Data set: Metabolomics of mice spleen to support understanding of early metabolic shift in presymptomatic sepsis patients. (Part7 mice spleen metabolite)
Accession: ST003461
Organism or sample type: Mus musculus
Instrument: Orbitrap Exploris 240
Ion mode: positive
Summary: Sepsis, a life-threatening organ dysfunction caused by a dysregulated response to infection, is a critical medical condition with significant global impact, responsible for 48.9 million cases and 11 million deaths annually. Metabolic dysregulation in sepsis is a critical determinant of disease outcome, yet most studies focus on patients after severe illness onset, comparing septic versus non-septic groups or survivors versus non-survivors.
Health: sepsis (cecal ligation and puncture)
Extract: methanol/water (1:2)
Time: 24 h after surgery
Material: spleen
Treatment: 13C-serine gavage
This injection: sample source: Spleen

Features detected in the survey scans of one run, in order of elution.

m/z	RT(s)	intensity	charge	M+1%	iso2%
417.209	262	9.7e5	-	-	-
345.250	262	7.1e5	-	-	-
167.091	262	5.6e5	1	6	-
319.140	262	4.2e5	1	24	-
397.256	262	9.1e5	1	19	-
199.131	262	5.3e5	-	-	-
152.107	262	5.1e5	1	10	-
190.618	262	4.8e5	-	-	-
146.118	262	4.1e5	-	-	-
262.129	263	6.3e5	-	-	-
206.048	263	3.0e5	-	-	-
226.082	264	2.9e6	1	11	-
317.218	264	1.8e6	1	17	-
247.075	264	1.0e6	1	11	-
403.230	264	8.5e5	-	-	-
491.193	264	8.4e5	-	-	-
250.079	264	8.1e5	-	-	-
477.171	264	6.6e5	-	-	-
288.167	264	5.8e5	-	-	-
446.223	264	5.4e5	-	-	-
473.235	264	3.4e5	-	-	-
229.118	264	3.1e5	-	-	-
208.072	264	3.0e5	-	-	-
347.229	264	1.6e6	1	19	-
329.722	264	1.5e6	2	30	-
246.145	264	1.4e6	1	13	-
269.113	264	1.1e6	-	-	-
201.123	264	6.8e5	-	-	-
447.236	264	5.8e5	-	-	-
286.083	264	5.8e5	-	-	-
274.187	264	4.7e5	-	-	-
444.208	264	3.8e5	-	-	-
241.116	264	3.0e5	-	-	-
136.076	265	3.1e6	1	9	-
217.118	265	2.6e6	1	10	4
584.294	265	2.1e6	1	33	-
507.991	265	1.1e6	3	86	-
123.044	265	9.2e5	-	-	-
252.150	265	7.9e5	-	-	-
147.044	265	7.0e5	-	-	-
282.006	265	5.6e5	-	-	-
119.049	265	4.5e5	-	-	-
503.294	265	3.6e5	-	-	-
302.219	265	3.5e5	-	-	-
383.204	266	3.0e6	1	15	-
272.124	266	9.4e5	-	-	-
271.140	266	7.3e5	-	-	-
331.234	266	6.6e5	-	-	-
227.102	266	4.4e5	-	-	-
223.075	266	4.2e5	-	-	-
439.194	266	4.1e5	-	-	-
388.255	266	4.1e5	-	-	-
187.108	266	2.0e6	1	8	-
104.053	266	9.4e5	1	9	-
590.370	266	8.7e5	2	73	-
315.194	266	7.7e5	-	-	-
393.916	266	7.3e5	3	66	-
134.081	266	7.1e5	-	-	-
361.245	266	6.8e5	-	-	-
587.123	266	4.2e5	-	-	-
144.065	266	3.1e5	-	-	-
207.080	267	3.3e6	1	7	5
158.154	267	1.2e6	-	-	-
233.113	267	1.2e6	1	10	-
258.181	267	1.1e6	1	13	-
491.905	267	9.1e5	3	63	-
737.855	267	4.6e5	-	-	-
346.181	267	4.2e5	-	-	-
361.208	267	4.2e5	-	-	-
219.098	267	1.8e6	-	-	-
345.224	267	1.5e6	-	-	-
655.331	267	7.5e5	-	-	-
310.522	267	4.6e5	3	50	-
290.182	268	3.1e6	1	18	-
276.119	268	6.3e5	-	-	-
331.209	268	4.2e5	-	-	-
258.108	268	3.1e5	-	-	-
204.087	269	1.5e6	-	-	-
236.113	269	1.1e6	-	-	-
186.076	269	5.9e5	-	-	-
222.656	269	3.8e5	2	22	-
258.095	269	3.6e5	-	-	-
404.250	270	1.7e6	-	-	-
260.197	270	8.1e5	-	-	-
389.240	270	6.2e5	-	-	-
186.124	270	5.3e5	-	-	-
337.714	270	4.1e5	-	-	-
152.057	270	3.8e5	-	-	-
74.060	270	3.3e5	-	-	-
613.159	270	1.6e6	1	26	20
371.240	270	3.2e5	-	-	-
294.197	270	3.2e5	-	-	-
249.108	271	3.2e6	-	-	-
213.123	271	1.9e6	1	11	-
274.187	271	9.9e5	-	-	-
331.234	271	9.4e5	-	-	-
444.921	271	4.3e5	3	64	-
430.259	271	3.6e5	-	-	-
282.120	272	1.7e6	-	-	-
478.604	272	1.5e6	3	87	-
289.150	272	7.2e5	-	-	-
717.402	272	5.1e5	-	-	-
388.292	272	3.9e5	-	-	-
342.698	272	3.1e5	-	-	-
213.134	272	7.8e5	-	-	-
288.155	273	1.7e6	1	12	-
458.236	273	1.7e6	1	21	-
375.224	273	9.8e5	1	21	-
305.186	273	3.9e5	-	-	-
244.129	274	5.8e5	-	-	-
245.113	274	4.4e5	-	-	-
319.161	274	4.0e5	-	-	-
317.218	274	3.2e5	-	-	-
468.600	274	2.1e6	3	78	-
208.653	274	8.5e5	2	19	-
290.171	274	6.1e5	-	-	-
416.298	274	4.1e5	-	-	-
200.139	274	3.1e5	-	-	-
407.686	275	9.3e5	-	-	-
619.876	275	6.4e5	2	46	-
619.625	275	3.6e5	2	96	-
408.190	276	2.9e6	2	42	-
310.140	276	2.4e6	1	16	-
229.118	276	1.6e6	1	10	-
297.108	276	1.6e6	-	-	-
290.135	276	1.3e6	-	-	-
761.453	276	1.1e6	-	-	-
197.090	276	1.1e6	-	-	-
346.172	276	9.1e5	-	-	-
143.082	276	8.2e5	-	-	-
272.124	276	7.1e5	-	-	-
347.229	276	6.9e5	-	-	-
392.221	276	5.7e5	-	-	-
544.284	276	4.4e5	-	-	-
115.087	276	4.1e5	-	-	-
508.299	276	4.0e5	-	-	-
307.169	276	3.8e5	-	-	-
282.143	276	3.1e5	-	-	-
283.129	276	2.3e6	1	18	-
388.255	276	8.3e5	-	-	-
461.272	276	6.6e5	-	-	-
648.632	276	6.0e5	-	-	-
374.240	276	5.7e5	-	-	-
249.108	276	5.7e5	-	-	-
215.139	276	5.6e5	-	-	-
468.220	276	5.5e5	-	-	-
648.381	276	4.7e5	2	112	-
284.122	276	4.0e5	-	-	-
345.002	276	3.6e5	-	-	-
245.077	277	2.9e6	1	11	-
340.198	277	1.9e6	-	-	-
338.075	277	1.4e6	-	-	-
511.128	277	8.1e5	-	-	-
540.986	277	7.1e5	3	115	-
243.077	277	5.1e5	-	-	-
277.103	278	2.1e6	-	-	-
112.051	278	1.5e6	-	-	-
150.058	278	1.2e6	-	-	-
90.055	278	8.9e5	-	-	-
259.092	278	6.0e5	-	-	-
219.098	278	5.3e5	-	-	-
382.717	278	4.6e5	-	-	-
241.080	278	4.2e5	-	-	-
259.640	278	4.2e5	-	-	-
130.050	278	3.1e5	-	-	-
331.198	278	3.0e5	-	-	-
546.324	278	3.0e5	-	-	-
221.648	278	2.4e6	-	-	-
222.656	278	9.6e5	-	-	-
331.234	278	6.8e5	-	-	-
258.174	278	3.7e5	-	-	-
470.965	278	3.7e5	3	109	-
214.119	279	2.8e6	-	-	-
215.103	279	2.4e6	1	12	-
296.172	279	1.5e6	-	-	-
332.076	279	1.0e6	-	-	-
260.106	279	8.4e5	-	-	-
261.090	279	6.8e5	-	-	-
286.187	279	5.4e5	-	-	-
564.665	279	5.1e5	3	99	-
292.151	279	5.1e5	-	-	-
248.653	280	5.4e5	-	-	-
347.054	280	4.1e5	-	-	-
269.111	280	3.4e5	-	-	-
629.997	280	3.4e5	-	-	-
244.171	280	3.3e5	-	-	-
624.394	280	2.8e6	1	36	6
506.955	280	1.8e6	3	67	-
373.256	280	1.3e6	-	-	-
759.929	280	8.9e5	2	85	-
304.150	280	6.9e5	-	-	-
261.108	280	3.1e5	-	-	-
282.142	281	6.9e5	-	-	-
375.235	281	4.5e5	-	-	-
598.392	281	3.9e5	-	-	-
147.076	281	3.7e5	-	-	-
698.123	281	3.5e5	-	-	-
243.134	281	2.9e5	-	-	-
327.682	282	2.2e6	2	33	-
235.129	282	1.7e6	-	-	-
767.908	282	1.1e6	2	81	-
598.309	282	8.4e5	1	34	-
258.095	282	4.2e5	-	-	-
317.182	282	4.0e5	-	-	-
592.973	282	3.2e5	-	-	-
265.687	282	1.5e6	-	-	-
265.085	282	1.2e6	-	-	-
204.087	282	9.8e5	-	-	-
530.366	282	9.6e5	-	-	-
222.656	282	9.3e5	-	-	-
303.166	282	5.9e5	-	-	-
236.113	282	5.5e5	-	-	-
669.347	282	5.2e5	-	-	-
359.204	282	4.7e5	-	-	-
186.076	282	4.1e5	-	-	-
406.220	283	1.0e6	1	20	-
398.227	283	9.1e5	-	-	-
203.613	283	5.0e5	-	-	-
124.052	283	3.4e5	-	-	-
795.448	284	2.9e6	2	89	-
568.976	284	1.4e6	-	-	-
359.240	284	1.0e6	-	-	-
548.607	284	8.7e5	3	60	-
398.478	284	7.6e5	-	-	-
569.645	284	6.7e5	-	-	-
695.624	284	6.4e5	-	-	-
347.229	284	5.3e5	-	-	-
579.854	284	5.0e5	-	-	-
200.074	284	3.7e5	-	-	-
696.024	284	3.4e5	-	-	-
580.022	284	3.2e5	-	-	-
726.222	284	1.1e6	-	-	-
726.348	284	9.4e5	-	-	-
645.643	284	8.8e5	-	-	-
726.097	284	8.7e5	2	52	-
726.473	284	7.3e5	-	-	-
90.055	284	5.5e5	-	-	-
570.326	284	5.3e5	-	-	-
311.623	284	5.2e5	-	-	-
695.824	284	5.0e5	-	-	-
645.420	284	4.9e5	3	108	-
272.160	284	4.6e5	-	-	-
652.783	284	4.4e5	-	-	-
652.583	284	3.7e5	-	-	-
726.724	284	3.6e5	-	-	-
185.165	284	3.5e5	-	-	-
725.972	284	3.4e5	-	-	-
676.608	284	3.4e5	-	-	-
114.055	284	3.1e5	-	-	-
251.106	285	2.5e6	-	-	-
396.222	285	7.4e5	1	20	-
343.209	285	7.2e5	-	-	-
645.532	285	6.8e5	-	-	-
245.113	285	6.3e5	-	-	-
416.262	285	5.4e5	-	-	-
263.124	285	5.2e5	-	-	-
829.967	285	4.3e5	-	-	-
581.179	285	4.3e5	-	-	-
829.824	285	4.0e5	-	-	-
645.867	285	3.9e5	-	-	-
645.977	285	3.8e5	-	-	-
815.476	285	3.6e5	2	67	-
829.537	285	3.5e5	-	-	-
815.726	285	3.2e5	-	-	-
581.280	285	2.9e5	-	-	-
86.096	285	2.0e6	-	-	-
476.235	285	6.4e5	-	-	-
255.132	285	6.1e5	-	-	-
424.217	285	5.9e5	-	-	-
517.280	285	4.7e5	-	-	-
605.352	286	4.2e5	-	-	-
487.251	287	1.2e6	-	-	-
219.712	287	1.2e6	2	26	-
286.187	287	8.4e5	-	-	-
208.653	287	4.8e5	-	-	-
303.145	288	2.9e6	1	17	-
473.272	288	7.7e5	3	76	-
162.076	288	6.7e5	-	-	-
255.095	288	4.7e5	-	-	-
127.050	288	3.3e5	-	-	-
166.072	288	3.3e5	-	-	-
238.124	288	3.3e5	-	-	-
461.272	288	3.0e5	-	-	-
488.265	288	3.3e6	2	47	-
544.315	288	1.9e6	2	54	-
253.068	288	7.6e5	1	9	-
363.212	288	6.9e5	3	44	-
313.175	288	3.9e5	-	-	-
359.240	288	3.5e5	-	-	-
340.198	288	3.5e5	-	-	-
323.064	288	3.0e5	-	-	-
276.156	288	2.9e5	-	-	-
242.114	289	1.8e6	-	-	-
290.135	289	1.7e6	1	13	-
485.327	289	9.9e5	2	58	-
339.059	289	6.1e5	-	-	-
407.207	289	4.9e5	-	-	-
363.698	289	4.7e5	-	-	-
327.166	289	4.6e5	-	-	-
323.887	289	4.1e5	3	42	-
589.258	289	3.7e5	-	-	-
229.155	289	3.3e5	-	-	-
272.124	289	3.1e5	-	-	-
417.222	290	1.7e6	2	43	-
288.203	290	1.5e6	1	12	-
444.743	290	4.7e5	2	47	-
331.234	290	4.0e5	-	-	-
281.640	290	3.3e5	-	-	-
157.097	290	3.1e5	-	-	-
460.248	290	2.9e5	3	66	-
404.251	290	5.9e5	-	-	-
258.145	290	5.4e5	-	-	-
444.994	290	4.5e5	-	-	-
610.628	290	4.1e5	3	91	-
246.145	290	3.7e5	-	-	-
392.701	290	3.2e5	-	-	-
501.776	290	2.9e5	-	-	-
384.188	291	2.8e6	1	17	-
400.231	291	7.0e5	1	17	-
359.265	292	1.5e6	-	-	-
311.124	292	1.4e6	1	16	-
301.205	292	1.4e6	2	34	-
416.262	292	1.0e6	1	19	-
318.177	292	8.5e5	-	-	-
252.159	292	7.4e5	1	16	-
261.090	292	6.3e5	1	12	-
400.753	292	5.9e5	2	42	-
237.163	292	5.4e5	-	-	-
104.071	292	5.2e5	-	-	-
315.646	292	4.8e5	2	31	-
409.245	292	4.5e5	-	-	-
255.095	292	4.3e5	-	-	-
183.076	292	3.6e5	-	-	-
630.285	292	3.3e5	-	-	-
517.160	292	1.5e6	1	25	-
477.249	292	1.4e6	-	-	-
732.379	292	1.2e6	1	40	11
222.656	292	7.8e5	-	-	-
279.101	292	6.4e5	-	-	-
275.125	292	6.0e5	-	-	-
288.155	292	4.4e5	-	-	-
260.161	292	4.3e5	-	-	-
317.159	292	4.2e5	-	-	-
516.152	292	3.8e5	-	-	-
306.166	293	3.0e6	1	14	-
424.207	293	1.6e6	2	45	-
345.213	293	1.5e6	-	-	-
604.896	293	8.6e5	2	56	-
375.235	293	6.9e5	-	-	-
440.225	293	6.7e5	-	-	-
403.599	293	5.5e5	-	-	-
187.108	293	4.8e5	-	-	-
270.145	293	3.6e5	-	-	-
400.255	293	3.6e5	-	-	-
437.273	293	3.2e5	-	-	-
393.652	293	3.0e5	2	30	-
171.113	293	2.9e5	-	-	-
431.261	294	1.5e6	-	-	-
603.262	294	7.0e5	-	-	-
335.188	294	6.0e5	-	-	-
317.182	294	3.3e5	-	-	-
336.729	294	1.6e6	2	28	-
331.198	294	6.2e5	-	-	-
495.272	294	5.6e5	2	57	-
304.187	294	4.6e5	-	-	-
345.225	294	4.4e5	-	-	-
376.679	294	4.0e5	1	38	-
366.224	294	3.5e5	2	42	-
359.240	295	2.4e6	-	-	-
401.731	295	1.5e6	2	34	-
415.197	295	1.5e6	2	42	-
401.982	295	1.3e6	-	-	-
639.357	295	1.3e6	1	28	-
349.185	295	8.8e5	-	-	-
244.129	295	7.6e5	1	15	-
237.090	295	5.3e5	-	-	-
308.149	295	4.7e5	-	-	-
251.166	295	3.6e5	-	-	-
768.415	295	3.0e5	-	-	-
317.218	296	2.0e6	1	13	-
802.455	296	1.4e6	2	94	-
251.064	296	6.9e5	-	-	-
404.175	296	6.7e5	-	-	-
113.035	296	6.4e5	-	-	-
476.277	296	5.3e5	2	49	-
248.666	296	4.5e5	-	-	-
496.324	296	3.3e5	-	-	-
314.171	296	3.1e5	-	-	-
411.271	296	2.4e6	1	22	-
604.318	296	1.4e6	-	-	-
318.631	296	9.8e5	2	29	-
427.278	296	8.5e5	3	58	-
283.158	296	8.5e5	1	17	-
234.650	296	7.7e5	-	-	-
153.066	296	7.5e5	-	-	-
545.297	296	6.9e5	3	74	-
468.293	296	6.1e5	-	-	-
303.166	296	6.1e5	-	-	-
613.971	296	3.3e5	-	-	-
614.172	296	3.1e5	-	-	-
